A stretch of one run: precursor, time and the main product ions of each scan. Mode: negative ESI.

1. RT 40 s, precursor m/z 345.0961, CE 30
strong, > 40 %: 124.0071

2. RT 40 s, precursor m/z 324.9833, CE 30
strong, > 40 %: 111.0198, 199.9689 | medium, 10–40 %: 80.9651, 136.0071 | weak, ≤ 10 %: 87.0086, 96.9600, 116.0353, 124.0072, 243.0619, 282.1066

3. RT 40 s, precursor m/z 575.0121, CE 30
strong, > 40 %: 199.9689 | weak, ≤ 10 %: 124.0071

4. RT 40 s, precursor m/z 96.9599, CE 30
strong, > 40 %: 96.9599 | weak, ≤ 10 %: 78.9588

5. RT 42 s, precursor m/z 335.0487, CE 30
strong, > 40 %: 167.0206

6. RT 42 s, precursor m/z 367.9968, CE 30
strong, > 40 %: 124.0071, 199.9688 | medium, 10–40 %: 136.0071 | weak, ≤ 10 %: 80.9651

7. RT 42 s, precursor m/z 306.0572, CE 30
strong, > 40 %: 61.9882

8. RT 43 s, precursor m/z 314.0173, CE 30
strong, > 40 %: 167.0206 | weak, ≤ 10 %: 124.0068

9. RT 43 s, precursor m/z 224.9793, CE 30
strong, > 40 %: 167.0207 | weak, ≤ 10 %: 80.9651, 124.0069

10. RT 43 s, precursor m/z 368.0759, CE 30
strong, > 40 %: 124.0072, 199.9689 | medium, 10–40 %: 136.0071, 221.9509 | weak, ≤ 10 %: 80.9651

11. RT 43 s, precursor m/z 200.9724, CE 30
strong, > 40 %: 80.9650, 136.0071, 137.0107, 200.9711 | medium, 10–40 %: 74.0069, 75.0105, 81.9643, 82.9608, 112.9372, 120.0122, 121.0162, 138.0024 | weak, ≤ 10 %: 75.0057, 76.0027, 122.0079, 164.8355, 171.0771

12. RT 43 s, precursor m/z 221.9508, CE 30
strong, > 40 %: 134.9189, 221.9508 | medium, 10–40 %: 96.9600, 157.9888 | weak, ≤ 10 %: 112.0016

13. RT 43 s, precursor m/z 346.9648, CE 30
strong, > 40 %: 199.9688 | medium, 10–40 %: 136.0071 | weak, ≤ 10 %: 80.9650, 124.0071

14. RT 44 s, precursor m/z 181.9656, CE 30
strong, > 40 %: 124.0070 | weak, ≤ 10 %: 181.9656

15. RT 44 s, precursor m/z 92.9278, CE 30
strong, > 40 %: 92.9278 | weak, ≤ 10 %: 47.0023

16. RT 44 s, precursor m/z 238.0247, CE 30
strong, > 40 %: 180.0663 | medium, 10–40 %: 150.8929, 238.0244 | weak, ≤ 10 %: 202.0488, 219.9274

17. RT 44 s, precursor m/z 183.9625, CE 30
strong, > 40 %: 124.0071 | medium, 10–40 %: 126.0026 | weak, ≤ 10 %: 183.9622

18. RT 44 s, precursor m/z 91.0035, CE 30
strong, > 40 %: 44.9981

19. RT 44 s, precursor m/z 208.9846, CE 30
strong, > 40 %: 124.0072 | medium, 10–40 %: 61.9883 | weak, ≤ 10 %: 173.1041

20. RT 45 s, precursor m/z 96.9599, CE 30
strong, > 40 %: 96.9599 | weak, ≤ 10 %: 78.9590

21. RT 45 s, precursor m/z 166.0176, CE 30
strong, > 40 %: 166.0175 | weak, ≤ 10 %: 79.9572, 80.9650, 102.0558, 106.9806, 124.0066, 124.0166

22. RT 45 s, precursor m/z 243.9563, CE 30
strong, > 40 %: 96.9599 | medium, 10–40 %: 124.0072

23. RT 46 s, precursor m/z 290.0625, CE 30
strong, > 40 %: 124.0071, 167.0207 | medium, 10–40 %: 146.0458 | weak, ≤ 10 %: 211.9052

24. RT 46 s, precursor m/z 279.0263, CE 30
strong, > 40 %: 132.0300 | medium, 10–40 %: 110.9755, 124.0071, 243.0616 | weak, ≤ 10 %: 88.0402, 111.0197, 200.0560, 221.9507

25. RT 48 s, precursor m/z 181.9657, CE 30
strong, > 40 %: 124.0071

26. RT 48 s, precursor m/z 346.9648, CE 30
strong, > 40 %: 199.9689 | medium, 10–40 %: 136.0071 | weak, ≤ 10 %: 80.9651, 124.0072

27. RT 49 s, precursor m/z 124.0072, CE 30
strong, > 40 %: 124.0070 | weak, ≤ 10 %: 79.9572

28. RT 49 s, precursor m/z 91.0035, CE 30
strong, > 40 %: 44.9981

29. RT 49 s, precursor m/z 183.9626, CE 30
strong, > 40 %: 124.0071 | medium, 10–40 %: 126.0025

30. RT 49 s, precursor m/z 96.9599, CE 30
strong, > 40 %: 96.9599 | weak, ≤ 10 %: 78.9588

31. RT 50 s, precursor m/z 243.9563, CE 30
strong, > 40 %: 96.9599 | medium, 10–40 %: 124.0071 | weak, ≤ 10 %: 132.0297

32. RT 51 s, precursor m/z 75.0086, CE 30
strong, > 40 %: 75.0086 | weak, ≤ 10 %: 72.9930

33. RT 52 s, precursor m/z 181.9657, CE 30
strong, > 40 %: 124.0071

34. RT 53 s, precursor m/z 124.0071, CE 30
strong, > 40 %: 124.0071 | weak, ≤ 10 %: 79.9573

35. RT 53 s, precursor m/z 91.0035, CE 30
strong, > 40 %: 44.9981

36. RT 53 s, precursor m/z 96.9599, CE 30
strong, > 40 %: 96.9599

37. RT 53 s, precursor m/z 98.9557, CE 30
strong, > 40 %: 98.9559 | weak, ≤ 10 %: 55.0190, 71.0137

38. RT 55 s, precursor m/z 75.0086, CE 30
strong, > 40 %: 75.0086 | weak, ≤ 10 %: 47.0138, 72.9928

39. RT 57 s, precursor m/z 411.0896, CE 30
strong, > 40 %: 167.0206

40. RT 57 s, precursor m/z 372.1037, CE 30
strong, > 40 %: 128.0350

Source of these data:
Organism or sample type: Mus musculus
Instrument: Thermo Orbitrap Exploris 120
Study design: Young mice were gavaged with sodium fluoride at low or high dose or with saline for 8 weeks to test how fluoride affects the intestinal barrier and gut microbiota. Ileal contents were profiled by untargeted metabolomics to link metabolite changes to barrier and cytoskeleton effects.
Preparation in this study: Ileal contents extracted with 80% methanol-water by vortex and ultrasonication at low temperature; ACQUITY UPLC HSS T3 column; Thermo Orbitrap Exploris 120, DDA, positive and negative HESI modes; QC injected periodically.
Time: 8 weeks
Material: ileal contents
Treatment: saline control (gavage)
Dose: 0 mg/kg
Extract: 80% methanol-water
Strain: C57BL/6J
Dataset: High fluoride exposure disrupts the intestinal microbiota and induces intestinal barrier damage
